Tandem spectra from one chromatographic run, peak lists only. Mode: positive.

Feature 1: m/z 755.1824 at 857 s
{137.105, 15}
{157.125, 12}
{184.080, 14}
{215.148, 13}
{244.163, 13}
{361.285, 19}
{389.302, 12}
{398.968, 12}
{451.296, 12}
{484.315, 14}
{504.667, 12}
{510.842, 19}
{552.035, 15}
{558.699, 18}
{567.303, 12}
{615.078, 14}
{680.429, 14}
{692.029, 13}
{707.809, 16}
{714.506, 15}
{714.613, 14}
{714.964, 16}
{719.873, 15}
{735.493, 29}
{735.829, 18}
{736.219, 12}
{736.441, 12}
{740.221, 14}
{740.508, 16}
{740.741, 13}
{743.028, 13}
{751.260, 12}
{751.491, 13}
{752.002, 16}
{752.853, 13}
{755.174, 100}

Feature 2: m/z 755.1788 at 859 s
{92.052, 14}
{129.054, 12}
{184.076, 17}
{186.996, 13}
{213.159, 13}
{226.960, 12}
{256.168, 12}
{329.809, 13}
{378.840, 12}
{416.265, 15}
{417.911, 14}
{438.305, 12}
{447.282, 14}
{462.950, 16}
{483.309, 15}
{525.347, 19}
{563.358, 12}
{626.897, 14}
{627.924, 12}
{677.655, 14}
{685.443, 14}
{688.944, 12}
{689.534, 12}
{691.925, 13}
{706.444, 12}
{714.458, 12}
{714.722, 24}
{715.228, 13}
{735.510, 13}
{735.838, 20}
{736.976, 13}
{740.724, 14}
{751.276, 13}
{751.499, 21}
{751.838, 16}
{755.177, 100}

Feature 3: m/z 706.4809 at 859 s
{108.041, 9}
{108.084, 9}
{188.906, 9}
{195.803, 10}
{319.005, 10}
{371.174, 9}
{389.257, 13}
{410.273, 9}
{433.253, 9}
{477.294, 9}
{497.331, 10}
{513.090, 9}
{582.367, 9}
{667.168, 10}
{667.204, 9}
{686.795, 14}
{687.139, 10}
{689.200, 9}
{689.942, 10}
{690.151, 9}
{690.752, 9}
{692.694, 13}
{693.449, 12}
{703.447, 11}
{703.705, 38}
{703.961, 28}
{704.019, 21}
{704.196, 22}
{704.205, 9}
{704.234, 23}
{704.440, 9}
{704.491, 12}
{704.699, 10}
{704.821, 11}
{706.476, 100}

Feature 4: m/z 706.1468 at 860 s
{107.969, 7}
{157.992, 6}
{184.076, 10}
{244.170, 6}
{259.854, 6}
{302.714, 7}
{310.840, 6}
{314.284, 6}
{319.001, 7}
{321.694, 5}
{330.188, 6}
{342.212, 7}
{352.820, 5}
{361.700, 6}
{409.266, 6}
{470.962, 6}
{525.365, 6}
{528.664, 6}
{553.363, 6}
{642.379, 6}
{667.091, 7}
{667.198, 7}
{667.929, 6}
{679.143, 7}
{679.440, 6}
{686.861, 5}
{687.472, 6}
{692.465, 7}
{692.705, 7}
{703.247, 6}
{703.472, 18}
{703.727, 18}
{703.962, 17}
{704.230, 11}
{704.480, 10}
{706.149, 100}

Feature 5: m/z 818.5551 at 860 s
{134.090, 13}
{196.863, 9}
{226.947, 10}
{274.182, 12}
{284.812, 8}
{296.205, 10}
{304.976, 8}
{310.314, 8}
{321.873, 11}
{351.213, 9}
{354.889, 9}
{400.767, 11}
{468.306, 11}
{469.310, 10}
{489.303, 12}
{526.360, 9}
{526.831, 10}
{553.869, 13}
{575.385, 10}
{606.868, 8}
{664.919, 11}
{665.436, 9}
{707.475, 10}
{714.230, 12}
{720.803, 9}
{743.452, 11}
{755.854, 10}
{769.517, 10}
{769.871, 9}
{776.772, 10}
{786.387, 11}
{786.487, 9}
{792.504, 9}
{815.067, 11}
{816.554, 9}
{818.549, 100}

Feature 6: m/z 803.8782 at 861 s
{184.898, 15}
{215.146, 12}
{247.101, 11}
{269.052, 13}
{318.930, 11}
{326.780, 12}
{343.918, 12}
{372.245, 10}
{409.765, 13}
{428.964, 13}
{438.793, 16}
{466.296, 12}
{466.946, 13}
{489.317, 14}
{533.337, 10}
{541.346, 12}
{595.572, 11}
{599.746, 11}
{653.158, 12}
{687.143, 13}
{693.213, 10}
{706.153, 11}
{729.002, 14}
{740.974, 14}
{751.870, 11}
{755.482, 11}
{761.982, 19}
{762.500, 15}
{770.920, 13}
{773.008, 11}
{784.173, 12}
{784.509, 17}
{786.671, 11}
{800.525, 12}
{802.221, 13}
{803.873, 100}

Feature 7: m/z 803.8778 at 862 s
{87.979, 14}
{145.088, 14}
{146.945, 15}
{184.984, 18}
{226.950, 19}
{235.167, 16}
{245.144, 18}
{252.872, 19}
{306.887, 15}
{338.968, 19}
{376.253, 18}
{408.264, 15}
{417.244, 20}
{447.280, 17}
{465.253, 20}
{496.829, 20}
{518.210, 15}
{583.385, 21}
{654.328, 15}
{706.486, 19}
{715.454, 17}
{721.482, 18}
{725.282, 17}
{740.221, 20}
{750.594, 18}
{754.869, 16}
{756.199, 16}
{762.247, 15}
{762.296, 16}
{763.726, 14}
{765.173, 15}
{784.518, 15}
{787.749, 22}
{799.862, 16}
{801.116, 15}
{803.877, 100}

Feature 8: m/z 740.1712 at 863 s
{243.933, 18}
{260.149, 18}
{283.165, 19}
{313.212, 19}
{318.216, 16}
{342.782, 18}
{358.919, 17}
{369.221, 18}
{380.212, 16}
{380.247, 16}
{389.881, 17}
{411.830, 19}
{470.297, 17}
{506.327, 15}
{519.365, 17}
{523.665, 16}
{547.345, 18}
{572.367, 17}
{601.516, 15}
{642.499, 15}
{687.132, 20}
{695.473, 17}
{704.382, 18}
{712.502, 18}
{720.204, 15}
{729.232, 17}
{736.230, 15}
{736.725, 19}
{737.215, 15}
{737.739, 16}
{737.986, 35}
{740.164, 100}

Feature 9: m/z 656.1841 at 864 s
{115.073, 16}
{116.923, 12}
{133.028, 13}
{133.989, 13}
{158.974, 13}
{195.160, 15}
{216.920, 37}
{226.946, 17}
{227.959, 16}
{242.846, 13}
{252.866, 12}
{253.138, 13}
{299.024, 13}
{300.285, 13}
{304.973, 12}
{324.908, 12}
{338.192, 14}
{361.181, 14}
{381.237, 11}
{388.240, 12}
{405.911, 13}
{410.801, 11}
{435.281, 13}
{458.793, 13}
{489.303, 15}
{531.991, 11}
{571.929, 12}
{596.008, 14}
{621.392, 12}
{622.747, 17}
{638.098, 14}
{641.209, 16}
{649.921, 13}
{656.190, 100}

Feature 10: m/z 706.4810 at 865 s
{186.123, 4}
{226.945, 4}
{273.184, 4}
{331.226, 3}
{341.207, 3}
{350.713, 3}
{371.239, 5}
{380.242, 3}
{397.249, 4}
{409.252, 3}
{409.771, 3}
{418.965, 3}
{447.292, 7}
{467.306, 4}
{500.335, 3}
{621.424, 3}
{630.384, 4}
{640.438, 3}
{657.421, 3}
{657.773, 3}
{679.456, 4}
{681.852, 3}
{688.933, 4}
{692.683, 5}
{692.955, 3}
{700.679, 3}
{702.512, 3}
{703.468, 11}
{703.708, 13}
{703.964, 11}
{704.219, 6}
{704.464, 4}
{706.480, 100}

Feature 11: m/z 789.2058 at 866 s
{108.086, 11}
{172.102, 10}
{184.069, 10}
{200.890, 10}
{201.127, 11}
{226.948, 17}
{235.903, 9}
{350.217, 9}
{357.006, 9}
{363.887, 10}
{379.235, 9}
{405.237, 10}
{406.826, 11}
{406.994, 9}
{438.297, 11}
{447.306, 12}
{471.148, 9}
{486.296, 10}
{624.094, 11}
{678.235, 12}
{683.396, 9}
{703.711, 11}
{704.250, 10}
{725.400, 10}
{729.200, 9}
{740.269, 10}
{741.488, 10}
{744.016, 9}
{751.739, 10}
{767.536, 12}
{770.235, 9}
{778.165, 15}
{784.367, 11}
{787.106, 11}
{787.521, 19}
{789.199, 100}

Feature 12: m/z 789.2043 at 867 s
{185.082, 9}
{226.949, 14}
{243.933, 10}
{250.870, 8}
{256.869, 8}
{269.865, 8}
{269.962, 10}
{280.912, 9}
{304.979, 10}
{329.003, 9}
{352.904, 8}
{383.861, 8}
{417.268, 10}
{438.814, 8}
{450.987, 9}
{467.819, 8}
{475.300, 13}
{489.893, 8}
{512.657, 8}
{558.379, 10}
{569.884, 11}
{680.486, 10}
{703.199, 9}
{705.814, 9}
{706.152, 9}
{706.887, 10}
{720.813, 10}
{729.275, 8}
{737.473, 9}
{740.194, 8}
{773.016, 10}
{773.763, 10}
{783.832, 9}
{786.018, 8}
{787.500, 11}
{789.205, 100}

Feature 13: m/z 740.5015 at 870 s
{107.967, 4}
{166.129, 4}
{184.892, 6}
{226.946, 6}
{238.905, 4}
{244.867, 4}
{259.165, 4}
{282.884, 4}
{299.864, 4}
{371.243, 5}
{374.240, 4}
{382.233, 4}
{395.921, 4}
{425.143, 4}
{437.002, 5}
{438.789, 4}
{459.292, 4}
{572.029, 4}
{633.436, 4}
{635.176, 4}
{686.788, 4}
{688.474, 5}
{689.351, 4}
{696.975, 4}
{703.743, 4}
{705.486, 4}
{713.225, 4}
{717.963, 4}
{721.797, 4}
{725.505, 4}
{737.323, 4}
{737.506, 4}
{740.503, 100}

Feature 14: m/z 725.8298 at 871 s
{158.965, 7}
{166.083, 7}
{175.135, 10}
{244.169, 7}
{247.834, 9}
{284.902, 7}
{291.224, 8}
{294.898, 7}
{352.889, 7}
{402.254, 7}
{404.865, 7}
{409.256, 8}
{416.119, 7}
{446.712, 7}
{491.299, 7}
{516.358, 8}
{519.620, 10}
{534.979, 9}
{555.355, 7}
{584.898, 7}
{622.420, 8}
{632.915, 7}
{681.704, 16}
{681.972, 7}
{692.720, 8}
{700.389, 7}
{706.130, 15}
{706.322, 7}
{706.486, 16}
{706.820, 8}
{706.978, 8}
{707.227, 7}
{721.578, 12}
{725.826, 100}

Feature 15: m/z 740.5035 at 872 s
{235.164, 6}
{253.880, 6}
{299.134, 5}
{335.212, 6}
{409.778, 6}
{460.285, 6}
{496.342, 5}
{505.345, 8}
{532.974, 5}
{533.659, 5}
{548.352, 7}
{572.944, 5}
{583.881, 6}
{679.096, 6}
{682.211, 6}
{700.948, 5}
{705.492, 7}
{718.689, 5}
{719.228, 5}
{726.001, 5}
{726.709, 6}
{732.931, 7}
{740.500, 100}

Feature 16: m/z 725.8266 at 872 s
{115.071, 4}
{184.889, 4}
{186.993, 5}
{247.831, 4}
{317.975, 4}
{391.278, 5}
{417.269, 8}
{433.767, 4}
{449.286, 4}
{460.961, 4}
{525.854, 4}
{538.692, 4}
{554.390, 4}
{645.156, 4}
{656.432, 5}
{682.191, 4}
{682.243, 4}
{689.550, 4}
{696.718, 4}
{706.137, 6}
{706.493, 7}
{706.819, 7}
{707.333, 5}
{707.453, 5}
{707.719, 4}
{714.055, 5}
{725.831, 100}

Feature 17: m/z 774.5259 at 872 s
{176.072, 5}
{177.117, 5}
{247.828, 5}
{333.942, 4}
{354.229, 5}
{424.286, 5}
{426.236, 4}
{440.279, 4}
{462.291, 6}
{468.978, 5}
{482.311, 7}
{497.815, 6}
{526.845, 6}
{534.335, 5}
{558.883, 5}
{576.886, 5}
{626.065, 5}
{671.158, 6}
{685.959, 5}
{692.438, 5}
{696.197, 4}
{718.241, 5}
{721.156, 4}
{726.087, 4}
{729.240, 4}
{729.722, 5}
{742.985, 4}
{754.487, 4}
{754.755, 5}
{754.880, 5}
{755.843, 6}
{757.129, 4}
{758.433, 5}
{774.527, 100}

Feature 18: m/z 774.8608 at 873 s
{171.818, 9}
{175.133, 9}
{216.921, 8}
{240.968, 9}
{285.820, 10}
{317.010, 11}
{326.945, 8}
{377.903, 8}
{402.267, 8}
{405.090, 8}
{454.298, 11}
{467.287, 8}
{525.344, 9}
{555.350, 9}
{569.890, 8}
{573.252, 9}
{577.344, 9}
{584.881, 8}
{656.437, 9}
{679.452, 9}
{709.314, 11}
{718.204, 9}
{718.737, 8}
{729.217, 8}
{744.028, 11}
{754.978, 9}
{755.307, 10}
{774.864, 100}

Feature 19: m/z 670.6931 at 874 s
{115.082, 12}
{117.093, 12}
{132.988, 12}
{162.012, 13}
{165.094, 16}
{174.933, 12}
{242.986, 13}
{244.148, 15}
{264.022, 13}
{270.973, 12}
{280.022, 14}
{408.256, 18}
{410.265, 13}
{436.973, 14}
{444.695, 14}
{453.794, 13}
{499.325, 12}
{520.323, 12}
{555.876, 14}
{577.717, 16}
{599.385, 12}
{613.413, 14}
{613.446, 16}
{614.398, 14}
{623.240, 14}
{628.877, 14}
{639.114, 13}
{650.922, 12}
{670.694, 100}

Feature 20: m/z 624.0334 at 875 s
{477.990, 6}
{540.003, 15}
{558.016, 5}
{622.028, 100}

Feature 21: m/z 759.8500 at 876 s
{157.130, 11}
{171.033, 12}
{175.131, 11}
{208.961, 11}
{226.954, 10}
{255.875, 11}
{322.880, 11}
{341.203, 11}
{373.240, 11}
{374.902, 15}
{404.749, 11}
{525.338, 14}
{554.286, 16}
{604.898, 11}
{626.418, 12}
{681.707, 14}
{685.448, 12}
{707.078, 11}
{707.115, 14}
{707.226, 12}
{707.729, 11}
{717.949, 26}
{718.228, 30}
{718.458, 22}
{718.754, 12}
{729.313, 11}
{729.786, 14}
{740.137, 13}
{740.176, 15}
{740.488, 19}
{740.616, 12}
{744.001, 13}
{748.234, 11}
{758.235, 14}
{758.339, 14}
{759.852, 100}

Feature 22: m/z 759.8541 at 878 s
{132.991, 8}
{157.097, 8}
{179.114, 7}
{216.922, 19}
{264.180, 8}
{290.150, 9}
{313.181, 9}
{380.247, 11}
{417.268, 8}
{433.299, 8}
{584.732, 8}
{612.904, 8}
{679.360, 10}
{701.833, 9}
{713.432, 9}
{717.798, 8}
{718.086, 10}
{718.210, 10}
{718.510, 7}
{721.963, 8}
{729.205, 9}
{729.482, 7}
{740.505, 9}
{740.817, 8}
{741.472, 8}
{743.471, 13}
{744.005, 10}
{757.492, 14}
{757.912, 8}
{758.003, 8}
{759.855, 100}

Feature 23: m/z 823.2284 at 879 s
{107.966, 10}
{109.054, 10}
{157.102, 12}
{185.895, 10}
{192.945, 13}
{226.882, 9}
{226.955, 9}
{243.952, 10}
{268.996, 11}
{354.971, 10}
{381.883, 10}
{403.861, 11}
{409.262, 9}
{422.877, 11}
{424.270, 11}
{430.788, 12}
{469.266, 10}
{496.354, 10}
{533.852, 10}
{563.385, 10}
{597.204, 10}
{613.924, 11}
{699.978, 12}
{706.819, 10}
{707.226, 11}
{725.470, 10}
{725.813, 10}
{726.172, 10}
{743.761, 10}
{778.676, 12}
{779.642, 10}
{779.998, 11}
{788.006, 11}
{817.706, 9}
{821.527, 12}
{823.224, 100}

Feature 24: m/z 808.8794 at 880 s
{135.002, 11}
{158.969, 11}
{197.111, 10}
{200.952, 12}
{208.136, 15}
{243.942, 11}
{256.002, 10}
{257.179, 12}
{271.909, 11}
{282.184, 16}
{401.261, 12}
{437.002, 11}
{466.305, 14}
{520.328, 12}
{533.344, 11}
{549.340, 13}
{563.857, 12}
{596.723, 11}
{611.421, 11}
{629.955, 13}
{654.939, 12}
{697.511, 11}
{707.470, 11}
{724.237, 12}
{725.475, 11}
{726.170, 12}
{760.089, 11}
{760.852, 11}
{765.509, 13}
{765.784, 11}
{765.995, 11}
{769.782, 12}
{785.873, 12}
{788.777, 14}
{791.019, 14}
{808.873, 100}

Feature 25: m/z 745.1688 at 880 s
{177.117, 10}
{184.892, 9}
{210.119, 10}
{226.946, 9}
{243.944, 9}
{274.043, 12}
{318.671, 10}
{337.698, 9}
{381.241, 9}
{409.258, 9}
{496.328, 9}
{506.945, 10}
{519.001, 9}
{553.850, 9}
{563.381, 9}
{623.418, 9}
{696.197, 12}
{702.455, 12}
{706.977, 9}
{707.215, 10}
{707.730, 11}
{714.044, 8}
{725.495, 41}
{725.836, 31}
{726.147, 14}
{726.493, 11}
{726.826, 9}
{729.485, 10}
{729.721, 18}
{739.983, 11}
{741.187, 10}
{742.459, 11}
{743.494, 15}
{745.169, 100}

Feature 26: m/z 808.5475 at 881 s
{158.961, 11}
{175.028, 11}
{216.922, 38}
{226.953, 13}
{294.936, 12}
{303.185, 11}
{304.969, 11}
{311.190, 13}
{315.683, 12}
{341.189, 13}
{364.738, 12}
{380.249, 14}
{426.240, 12}
{434.758, 15}
{438.014, 11}
{466.292, 11}
{475.308, 16}
{678.878, 12}
{685.441, 11}
{710.490, 11}
{718.235, 11}
{727.460, 11}
{727.986, 16}
{740.519, 14}
{751.990, 13}
{759.233, 15}
{760.165, 12}
{760.528, 12}
{765.751, 11}
{773.060, 12}
{779.075, 14}
{785.092, 11}
{803.122, 12}
{806.016, 16}
{806.301, 11}
{808.547, 100}

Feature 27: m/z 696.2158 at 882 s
{132.989, 14}
{162.996, 14}
{190.903, 25}
{197.111, 13}
{226.951, 23}
{272.917, 15}
{294.941, 13}
{334.826, 15}
{342.793, 14}
{374.228, 14}
{403.221, 13}
{410.265, 17}
{417.252, 16}
{418.998, 13}
{424.778, 15}
{453.781, 15}
{469.779, 13}
{497.841, 14}
{513.364, 16}
{526.799, 13}
{534.344, 14}
{548.869, 14}
{554.862, 16}
{606.888, 13}
{629.385, 17}
{660.205, 13}
{665.031, 14}
{681.452, 14}
{692.699, 13}
{692.961, 15}
{693.276, 18}
{693.490, 14}
{693.852, 17}
{696.212, 100}

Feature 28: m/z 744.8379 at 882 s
{135.001, 7}
{215.140, 6}
{226.950, 6}
{232.107, 7}
{233.917, 6}
{327.823, 6}
{336.803, 7}
{337.822, 6}
{342.712, 6}
{364.840, 6}
{408.951, 6}
{438.290, 7}
{447.304, 6}
{467.294, 6}
{496.319, 6}
{554.862, 6}
{677.458, 7}
{679.246, 6}
{707.205, 6}
{711.860, 7}
{718.235, 7}
{725.489, 8}
{726.501, 14}
{729.953, 7}
{732.492, 6}
{732.536, 6}
{732.729, 6}
{739.782, 7}
{740.524, 7}
{741.727, 7}
{742.979, 7}
{743.267, 7}
{743.332, 7}
{744.840, 100}

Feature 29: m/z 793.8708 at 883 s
{186.137, 9}
{190.902, 7}
{226.947, 8}
{336.806, 8}
{379.235, 6}
{408.948, 7}
{417.944, 6}
{453.313, 6}
{467.289, 7}
{490.722, 7}
{494.972, 8}
{518.821, 6}
{591.707, 7}
{618.395, 6}
{622.425, 8}
{648.669, 6}
{695.956, 7}
{696.476, 6}
{724.221, 6}
{750.975, 6}
{754.743, 13}
{755.252, 7}
{758.504, 8}
{770.213, 6}
{773.021, 6}
{775.186, 6}
{776.762, 7}
{780.260, 7}
{790.525, 8}
{791.022, 6}
{791.265, 10}
{791.516, 7}
{791.772, 7}
{791.997, 6}
{792.285, 6}
{793.870, 100}

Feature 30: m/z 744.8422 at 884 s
{144.071, 5}
{157.100, 5}
{185.117, 8}
{186.137, 8}
{226.959, 6}
{228.817, 5}
{233.185, 5}
{409.242, 6}
{409.268, 6}
{461.945, 6}
{467.330, 5}
{496.319, 6}
{496.351, 7}
{496.834, 5}
{528.793, 5}
{553.373, 5}
{641.492, 6}
{646.765, 6}
{649.186, 6}
{672.861, 6}
{681.926, 6}
{685.446, 6}
{699.684, 7}
{707.486, 6}
{725.588, 7}
{725.818, 7}
{726.157, 5}
{739.864, 6}
{744.840, 100}

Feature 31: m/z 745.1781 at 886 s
{157.100, 6}
{186.120, 6}
{187.034, 6}
{308.001, 6}
{355.808, 5}
{496.331, 7}
{496.828, 5}
{497.344, 6}
{500.331, 5}
{525.355, 5}
{562.347, 5}
{583.395, 5}
{621.413, 7}
{671.473, 5}
{707.725, 6}
{711.552, 6}
{719.960, 5}
{720.232, 5}
{725.831, 5}
{732.510, 6}
{732.968, 5}
{739.480, 6}
{739.973, 6}
{743.417, 5}
{743.514, 9}
{745.174, 100}

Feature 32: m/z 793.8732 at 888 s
{107.970, 7}
{110.075, 7}
{118.092, 6}
{175.139, 6}
{206.890, 7}
{226.949, 9}
{371.262, 7}
{388.790, 6}
{403.741, 7}
{429.294, 7}
{458.294, 7}
{489.321, 8}
{525.876, 7}
{563.380, 6}
{627.398, 7}
{667.451, 6}
{685.443, 7}
{710.737, 8}
{732.709, 8}
{744.483, 6}
{744.835, 13}
{745.164, 8}
{754.762, 7}
{763.990, 7}
{773.481, 6}
{774.533, 7}
{779.987, 8}
{787.603, 7}
{790.762, 7}
{791.530, 6}
{791.783, 6}
{792.011, 6}
{792.253, 7}
{793.877, 100}

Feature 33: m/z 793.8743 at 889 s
{158.962, 11}
{233.826, 5}
{262.179, 6}
{266.164, 5}
{298.886, 6}
{306.908, 5}
{362.188, 6}
{399.048, 6}
{402.781, 5}
{421.814, 6}
{424.282, 6}
{453.302, 5}
{454.286, 5}
{496.319, 6}
{563.040, 7}
{685.985, 10}
{707.237, 7}
{729.980, 6}
{732.466, 5}
{740.486, 6}
{743.479, 6}
{745.186, 6}
{747.718, 6}
{758.769, 6}
{780.281, 6}
{782.690, 6}
{786.559, 6}
{789.532, 5}
{791.098, 6}
{791.252, 6}
{791.524, 6}
{791.775, 6}
{792.013, 6}
{793.871, 100}

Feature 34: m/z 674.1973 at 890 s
{133.083, 20}
{204.907, 15}
{212.976, 20}
{219.800, 18}
{233.920, 18}
{240.918, 14}
{252.885, 15}
{284.822, 18}
{303.823, 14}
{340.965, 17}
{343.793, 16}
{360.841, 14}
{375.157, 17}
{381.743, 16}
{403.257, 17}
{416.273, 18}
{421.250, 15}
{436.258, 15}
{474.315, 17}
{483.304, 17}
{496.332, 19}
{538.202, 15}
{561.002, 18}
{594.164, 15}
{613.357, 19}
{641.582, 15}
{658.631, 15}
{659.689, 16}
{671.177, 20}
{674.201, 100}

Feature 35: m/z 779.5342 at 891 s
{179.115, 13}
{200.952, 16}
{212.991, 13}
{252.863, 15}
{302.036, 16}
{342.212, 14}
{345.836, 14}
{351.000, 13}
{351.228, 15}
{368.992, 13}
{402.749, 14}
{406.938, 13}
{409.278, 13}
{437.997, 13}
{462.899, 13}
{467.298, 15}
{498.974, 13}
{548.664, 15}
{553.321, 14}
{689.189, 15}
{721.241, 13}
{725.352, 15}
{725.480, 14}
{732.240, 14}
{732.778, 13}
{738.873, 14}
{739.994, 15}
{743.978, 14}
{759.558, 16}
{759.864, 14}
{776.223, 17}
{776.766, 15}
{777.012, 13}
{777.516, 15}
{777.721, 14}
{779.539, 100}

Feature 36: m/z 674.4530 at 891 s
{176.072, 9}
{184.892, 10}
{214.959, 11}
{254.988, 10}
{268.826, 11}
{270.817, 9}
{315.202, 13}
{336.978, 10}
{344.731, 10}
{374.236, 14}
{401.253, 10}
{425.242, 10}
{429.298, 13}
{438.268, 13}
{438.789, 11}
{441.971, 11}
{453.268, 9}
{467.808, 13}
{489.312, 11}
{501.168, 11}
{504.001, 10}
{612.396, 11}
{634.910, 13}
{642.379, 11}
{659.444, 12}
{664.441, 14}
{671.178, 10}
{671.457, 13}
{672.076, 13}
{674.451, 100}

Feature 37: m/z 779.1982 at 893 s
{91.869, 7}
{161.015, 8}
{184.887, 9}
{208.139, 8}
{216.930, 11}
{234.898, 9}
{256.254, 8}
{268.961, 7}
{274.884, 6}
{304.920, 7}
{321.112, 8}
{351.709, 8}
{373.248, 6}
{455.945, 9}
{460.311, 8}
{469.322, 7}
{474.931, 7}
{591.396, 6}
{605.412, 7}
{605.907, 7}
{634.739, 6}
{644.832, 7}
{654.093, 8}
{673.939, 7}
{696.233, 10}
{699.988, 7}
{725.839, 6}
{737.024, 7}
{744.488, 8}
{751.198, 7}
{759.501, 7}
{759.858, 8}
{760.670, 7}
{776.749, 6}
{776.904, 7}
{779.195, 100}

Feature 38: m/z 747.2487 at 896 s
{227.092, 4}
{261.892, 4}
{272.984, 5}
{276.156, 4}
{352.819, 4}
{374.949, 5}
{380.748, 4}
{421.193, 4}
{443.236, 5}
{452.316, 4}
{461.269, 4}
{525.859, 4}
{603.882, 5}
{645.616, 4}
{660.753, 5}
{710.311, 5}
{710.993, 8}
{728.991, 4}
{732.485, 5}
{732.768, 5}
{732.984, 4}
{733.490, 5}
{743.502, 10}
{744.239, 4}
{744.405, 4}
{744.842, 72}
{744.950, 8}
{745.175, 100}
{745.512, 100}
{745.671, 6}

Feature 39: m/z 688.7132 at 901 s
{158.961, 14}
{173.093, 14}
{184.884, 14}
{216.912, 14}
{226.960, 25}
{244.982, 17}
{268.970, 15}
{269.048, 17}
{284.821, 15}
{354.986, 16}
{388.236, 19}
{431.097, 15}
{520.641, 15}
{541.322, 17}
{557.368, 16}
{652.694, 14}
{653.090, 21}
{655.743, 16}
{657.441, 16}
{674.190, 18}
{674.450, 16}
{674.911, 15}
{678.234, 16}
{685.020, 14}
{685.468, 28}
{685.715, 17}
{685.948, 15}
{686.130, 14}
{686.902, 15}
{687.116, 27}
{688.709, 100}

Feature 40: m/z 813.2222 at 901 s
{158.961, 7}
{184.984, 7}
{236.919, 9}
{238.927, 8}
{242.852, 7}
{252.971, 7}
{270.981, 8}
{283.791, 8}
{376.928, 8}
{395.766, 8}
{447.296, 7}
{475.312, 8}
{479.073, 7}
{482.293, 8}
{483.430, 9}
{523.332, 10}
{537.186, 8}
{541.355, 8}
{554.885, 8}
{656.957, 8}
{699.957, 9}
{700.473, 7}
{710.994, 8}
{744.841, 8}
{758.504, 9}
{764.850, 8}
{765.172, 9}
{769.241, 14}
{772.523, 13}
{772.811, 8}
{784.016, 8}
{799.246, 9}
{807.369, 8}
{807.895, 8}
{809.780, 12}
{813.214, 100}

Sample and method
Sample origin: Mus musculus
Acquired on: maXis
Preparation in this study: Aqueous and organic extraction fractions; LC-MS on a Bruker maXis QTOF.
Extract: aqueous
Study: Mouse dataset
Tags: Mouse
MassIVE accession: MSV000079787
